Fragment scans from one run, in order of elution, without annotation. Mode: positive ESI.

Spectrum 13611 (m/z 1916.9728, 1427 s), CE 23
#1 202.089:1000
#2 221.484:574
#3 243.904:546
#4 394.058:559
#5 409.581:534
#6 474.433:532
#7 646.843:492
#8 669.268:593
#9 746.967:615
#10 832.414:556
#11 1482.725:586

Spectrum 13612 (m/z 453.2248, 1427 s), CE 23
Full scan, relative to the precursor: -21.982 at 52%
#1 68.997:360
#2 85.879:334
#3 108.918:324
#4 242.894:359
#5 327.783:388
#6 453.224:1000

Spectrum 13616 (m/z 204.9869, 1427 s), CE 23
#1 66.979:102
#2 121.000:109
#3 122.006:99
#4 204.987:1000

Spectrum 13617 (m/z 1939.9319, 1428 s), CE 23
#1 151.843:837
#2 164.478:827
#3 167.010:809
#4 182.429:770
#5 191.440:903
#6 305.871:951
#7 332.072:867
#8 531.693:879
#9 550.796:847
#10 700.037:801
#11 894.884:1000
#12 1175.065:866
#13 1844.056:966

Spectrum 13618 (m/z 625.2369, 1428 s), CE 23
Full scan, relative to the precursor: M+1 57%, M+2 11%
#1 84.088:1000
#2 163.858:982
#3 180.908:906
#4 201.960:960
#5 340.070:821
#6 544.503:781
#7 566.813:826
#8 581.780:896
#9 614.802:771

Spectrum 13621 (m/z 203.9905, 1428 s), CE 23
#1 52.024:139
#2 138.023:116
#3 146.144:158
#4 202.066:235
#5 203.991:1000

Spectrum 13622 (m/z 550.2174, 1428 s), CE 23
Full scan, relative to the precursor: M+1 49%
#1 65.835:816
#2 67.545:863
#3 73.566:934
#4 73.850:877
#5 84.837:877
#6 93.853:876
#7 95.784:863
#8 96.037:915
#9 106.386:916
#10 109.552:884
#11 112.868:963
#12 154.741:1000

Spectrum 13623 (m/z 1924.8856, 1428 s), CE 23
#1 150.463:859
#2 265.222:1000
#3 279.121:800
#4 583.906:886
#5 961.216:834

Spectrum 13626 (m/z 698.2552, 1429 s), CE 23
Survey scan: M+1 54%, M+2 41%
#1 75.098:558
#2 177.866:576
#3 234.217:478
#4 369.121:1000

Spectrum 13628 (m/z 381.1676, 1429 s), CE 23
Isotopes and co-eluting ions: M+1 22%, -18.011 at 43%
#1 55.154:73
#2 56.300:76
#3 56.912:69
#4 60.594:76
#5 68.202:75
#6 68.677:97
#7 82.151:74
#8 82.856:80
#9 85.568:81
#10 107.544:84
#11 118.514:76
#12 140.560:74
#13 155.445:82
#14 187.636:84
#15 202.319:83
#16 246.519:74
#17 273.735:90
#18 381.167:1000

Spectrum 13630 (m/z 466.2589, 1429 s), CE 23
#1 125.713:834
#2 265.757:923
#3 276.109:1000

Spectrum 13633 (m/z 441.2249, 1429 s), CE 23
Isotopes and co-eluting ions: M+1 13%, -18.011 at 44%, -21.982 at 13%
#1 145.848:36
#2 151.849:39
#3 187.174:36
#4 202.089:74
#5 215.937:40
#6 239.921:35
#7 294.321:41
#8 441.225:1000

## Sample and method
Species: Homo sapiens
Instrument: Thermo Orbitrap Exploris 240
Time: 24 hours post infection
Material: cultured fibroblast cells
Strain: HFF-hTERT fibroblasts
Treatment: mock infection
Sample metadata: infection status: Uninfected; sample source: Primary human fibroblast cells (HFF)
Data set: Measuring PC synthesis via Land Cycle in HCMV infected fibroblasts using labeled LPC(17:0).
